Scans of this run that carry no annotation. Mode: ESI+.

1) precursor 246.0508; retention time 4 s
mz = [163.0026, 144.9920, 84.9597, 205.0236, 98.9865, 177.9668, 181.0132, 116.9971, 132.9692, 186.0182, 124.0869, 101.9859, 102.9701, 135.0074, 61.0401, 182.9706]
intensity = [999, 397, 206, 104, 88, 81, 76, 71, 65, 64, 61, 57, 54, 45, 24, 21]

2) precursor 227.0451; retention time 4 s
mz = [163.0026, 144.9919, 84.9597, 98.9865, 116.9969, 186.0186, 181.0130, 135.0074, 101.9861, 113.9636, 102.9702, 163.9404, 90.9768, 111.0915, 181.9508, 161.9693, 163.9652, 119.9969]
intensity = [999, 354, 323, 164, 106, 93, 83, 77, 67, 65, 63, 57, 56, 26, 24, 22, 22, 22]

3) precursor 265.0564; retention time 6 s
mz = [163.0024, 144.9919, 177.9665, 205.0247, 98.9866, 181.0129, 210.0043, 84.9599, 186.0185, 195.9767, 116.9969, 132.9696, 101.9864, 194.9922, 148.9890, 176.9912, 113.9092, 123.1607, 67.0538]
intensity = [999, 600, 302, 203, 137, 80, 79, 70, 58, 56, 53, 53, 46, 41, 40, 38, 35, 34, 26]

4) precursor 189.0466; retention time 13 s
mz = [147.0250, 148.0260, 149.0223, 165.0356, 119.0301, 129.0144, 101.0196, 170.0410, 137.0407, 161.0518, 166.0365, 131.0118, 167.0328, 130.0154, 120.0310, 121.0275]
intensity = [999, 199, 193, 188, 187, 185, 79, 66, 64, 39, 37, 37, 35, 33, 30, 27]

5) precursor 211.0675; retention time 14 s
mz = [147.0249, 165.0355, 129.0142, 148.0258, 119.0300, 170.0408, 137.0405, 101.0195, 166.0365, 130.0153]
intensity = [999, 184, 161, 158, 129, 98, 41, 39, 29, 22]

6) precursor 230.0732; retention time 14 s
mz = [147.0248, 189.0466, 161.0518, 165.0355, 148.0258, 129.0142, 179.0623, 190.0476, 170.0408, 119.0300, 162.0527, 143.0411, 166.0363, 137.0405, 207.0572, 184.0677, 101.0194, 118.0459]
intensity = [999, 522, 291, 186, 153, 139, 117, 95, 92, 81, 45, 35, 30, 28, 22, 21, 21, 20]

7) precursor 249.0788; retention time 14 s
mz = [189.0467, 147.0250, 161.0519, 165.0356, 190.0478, 129.0143, 148.0260, 179.0624, 170.0410, 207.0574, 119.0301, 162.0530, 143.0413, 166.0366, 137.0407, 180.0634]
intensity = [999, 968, 273, 192, 187, 156, 144, 123, 79, 77, 63, 45, 40, 31, 25, 23]

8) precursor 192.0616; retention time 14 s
mz = [128.0191, 146.0296, 129.0201, 110.0085, 151.0351, 100.0242, 82.0138, 86.9926, 147.0309, 105.0031, 152.0365, 118.0348]
intensity = [999, 159, 156, 146, 139, 89, 28, 27, 26, 26, 24, 22]

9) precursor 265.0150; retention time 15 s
mz = [218.9837, 112.8957, 196.8683, 90.9767, 219.9848, 241.9991, 163.0026, 200.9719, 96.9218, 144.9916, 243.0006, 190.9884, 164.9206, 205.0217, 98.9954, 177.0352, 196.9817, 84.9596, 147.0248, 80.9478, 219.0462]
intensity = [999, 337, 330, 294, 266, 206, 178, 125, 104, 102, 75, 62, 61, 51, 50, 48, 43, 40, 34, 23, 21]

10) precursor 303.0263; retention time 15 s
mz = [261.0051, 218.9837, 233.0103, 262.0062, 112.8957, 219.9845, 80.9480, 234.0116, 114.8930, 234.9626, 284.0204, 200.9721, 190.9884, 98.9185, 242.9952, 241.9996, 119.9247, 96.9216, 203.0152, 191.9890, 275.0323, 243.9963]
intensity = [999, 645, 436, 290, 261, 232, 227, 145, 144, 141, 111, 109, 104, 100, 90, 51, 49, 44, 44, 41, 25, 24]

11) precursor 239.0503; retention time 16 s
mz = [161.0520, 197.0285, 179.0180, 179.0623, 112.8957, 83.0217, 162.0529, 143.0412, 136.9961, 198.0296, 126.1025, 155.0067, 180.0188, 220.0447, 80.9480, 180.0996, 180.0632, 184.0679, 203.0142, 118.0460, 109.0760, 202.0782]
intensity = [999, 688, 656, 443, 374, 191, 175, 141, 133, 131, 124, 122, 116, 108, 96, 92, 68, 68, 45, 37, 34, 32]

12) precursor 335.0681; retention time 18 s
mz = [187.0562, 275.0355, 159.0614, 231.0460, 293.0458, 161.0406, 203.0509, 189.0355, 177.0719, 119.0301, 188.0577, 213.0354, 276.0370, 169.0456, 145.0457, 229.0304, 233.0258, 185.0407, 249.0565, 294.0475, 215.0151, 232.0475]
intensity = [999, 673, 572, 541, 454, 375, 363, 353, 253, 216, 192, 176, 174, 168, 168, 145, 140, 140, 137, 125, 124, 116]

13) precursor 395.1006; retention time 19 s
mz = [236.9981, 275.0352, 132.9871, 293.0462, 187.0564, 231.0459, 276.0378, 114.0662, 159.0621, 189.0352, 161.0406, 203.0514, 203.0350, 294.0479, 316.0613, 177.0720, 152.0219, 103.0130, 136.0478, 249.0574, 169.0455, 238.0017]
intensity = [999, 672, 539, 403, 344, 238, 175, 154, 154, 141, 140, 105, 105, 102, 98, 95, 85, 85, 52, 44, 41, 41]

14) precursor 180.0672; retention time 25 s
mz = [61.0401, 105.0335, 110.0271, 92.0165, 121.0644, 121.0724]
intensity = [999, 156, 69, 42, 23, 20]

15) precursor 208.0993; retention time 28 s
mz = [120.0807, 166.0863, 121.0842, 167.0900, 192.0650, 94.0650, 131.0491, 149.0597, 146.0600, 84.9599]
intensity = [999, 351, 121, 51, 40, 38, 30, 28, 24, 23]

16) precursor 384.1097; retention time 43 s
mz = [252.0727, 126.0221, 306.0982, 234.0619, 253.0764, 120.0449, 288.0891, 162.0779, 196.0245, 153.1906, 146.9990, 87.0116, 65.9063]
intensity = [999, 101, 91, 90, 77, 71, 61, 60, 59, 48, 47, 45, 39]

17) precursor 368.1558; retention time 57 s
mz = [304.1572, 85.0285, 126.0218, 368.1554, 203.1149, 305.1589, 197.0800, 189.0903, 70.0615, 365.6655, 144.1013, 326.0642, 172.0590, 62.9465]
intensity = [999, 360, 308, 249, 99, 98, 97, 84, 68, 67, 66, 61, 58, 53]

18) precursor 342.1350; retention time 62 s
mz = [264.0897, 246.0795, 126.0219, 282.0999, 132.0442, 265.0927, 147.0630, 139.0754, 61.0401, 146.0601, 236.0962, 287.0860, 218.0842, 190.7690, 54.0158]
intensity = [999, 385, 320, 279, 206, 162, 148, 132, 64, 48, 38, 36, 34, 31, 27]

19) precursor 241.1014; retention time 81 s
mz = [105.0335, 180.0654, 106.0368, 181.0691, 162.0549]
intensity = [999, 244, 108, 37, 24]

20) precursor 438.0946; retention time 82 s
mz = [254.0332, 397.0711, 210.0436, 236.0233, 327.1015, 192.0325, 257.9797, 415.0818, 194.0188, 398.0772, 228.0536, 353.0817, 438.0966, 259.0397, 211.0473, 192.0185, 190.0491, 277.0502, 290.2582, 345.1082, 213.9791, 192.2147]
intensity = [999, 895, 891, 826, 447, 418, 360, 280, 219, 169, 108, 96, 90, 72, 68, 65, 61, 60, 60, 53, 49, 48]

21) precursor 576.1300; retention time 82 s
mz = [397.0708, 254.0331, 210.0437, 236.0227, 192.0327, 327.1012, 415.0820, 228.0553, 398.0755, 438.0980, 233.0597, 255.0368, 416.0836, 328.1056, 259.0388, 345.1123, 353.0808, 218.0145, 277.0525, 371.2732, 219.9142, 392.8032]
intensity = [999, 951, 774, 679, 456, 387, 334, 203, 165, 113, 67, 64, 64, 61, 52, 45, 40, 35, 35, 34, 33, 33]

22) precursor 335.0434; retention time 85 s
mz = [208.0056, 225.0323, 250.0271, 233.0009, 61.0399, 226.0151, 226.0349, 209.0074, 249.0302, 251.0108, 307.1507, 182.9733, 156.1018, 185.9916, 86.8841, 238.0615, 77.0968]
intensity = [999, 986, 870, 210, 208, 108, 94, 78, 77, 76, 60, 59, 57, 54, 53, 51, 50]

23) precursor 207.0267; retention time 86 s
mz = [162.0549, 178.0498, 207.0262, 84.9597, 190.0497, 143.9967, 111.0916, 179.0533, 61.0400, 161.0466, 131.0491, 125.9860, 132.0441, 75.0265, 86.0602]
intensity = [999, 633, 219, 198, 117, 96, 88, 82, 52, 51, 45, 44, 43, 24, 22]

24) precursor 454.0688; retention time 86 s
mz = [325.0628, 118.0650, 326.0664, 343.0742, 208.0049, 105.0338, 413.0423, 268.0419, 209.9845, 195.9294, 134.8649]
intensity = [999, 538, 291, 199, 163, 161, 51, 41, 39, 26, 23]

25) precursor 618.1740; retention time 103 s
mz = [425.1016, 268.0486, 250.0383, 206.0487, 426.1050, 355.1324, 224.0594, 337.1216, 273.0538, 307.0588, 232.0274, 291.0644, 381.1124, 269.0525, 251.0428, 281.0992, 207.0523, 356.1378, 286.0590]
intensity = [999, 382, 325, 318, 229, 103, 94, 66, 52, 46, 46, 41, 34, 34, 32, 24, 24, 22, 20]

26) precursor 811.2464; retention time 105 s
mz = [425.1018, 268.0489, 250.0382, 206.0486, 426.1047, 355.1334, 337.1218, 307.0590, 224.0592, 273.0538, 291.0638]
intensity = [999, 324, 288, 241, 182, 103, 68, 52, 49, 38, 36]

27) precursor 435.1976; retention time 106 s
mz = [181.1222, 199.1327, 121.1011, 61.0401, 182.1255, 200.1363, 122.1043, 163.1116, 91.0544]
intensity = [999, 685, 529, 331, 152, 71, 68, 28, 23]

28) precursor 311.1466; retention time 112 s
mz = [311.1447, 85.0285, 61.0400, 271.0653, 269.1718, 229.0379, 271.0962, 244.1799, 264.1212, 190.0948, 74.0524, 173.9104, 196.0679]
intensity = [999, 127, 121, 36, 31, 30, 28, 27, 26, 25, 24, 23, 23]

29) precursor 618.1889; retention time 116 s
mz = [279.0903, 164.0704, 204.0436, 280.0932, 124.0868, 156.0115, 340.1025, 108.0441, 91.9262]
intensity = [999, 407, 374, 174, 141, 138, 110, 49, 23]

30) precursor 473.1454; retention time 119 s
mz = [301.0720, 302.0751, 195.0627, 61.0401]
intensity = [999, 162, 115, 33]

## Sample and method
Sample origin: Rattus norvegicus
MS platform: Q Exactive
Preparation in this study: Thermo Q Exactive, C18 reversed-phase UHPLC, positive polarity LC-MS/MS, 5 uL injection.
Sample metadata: method: C18 RP-UHPLC, Q Exactive, positive mode; material: urine
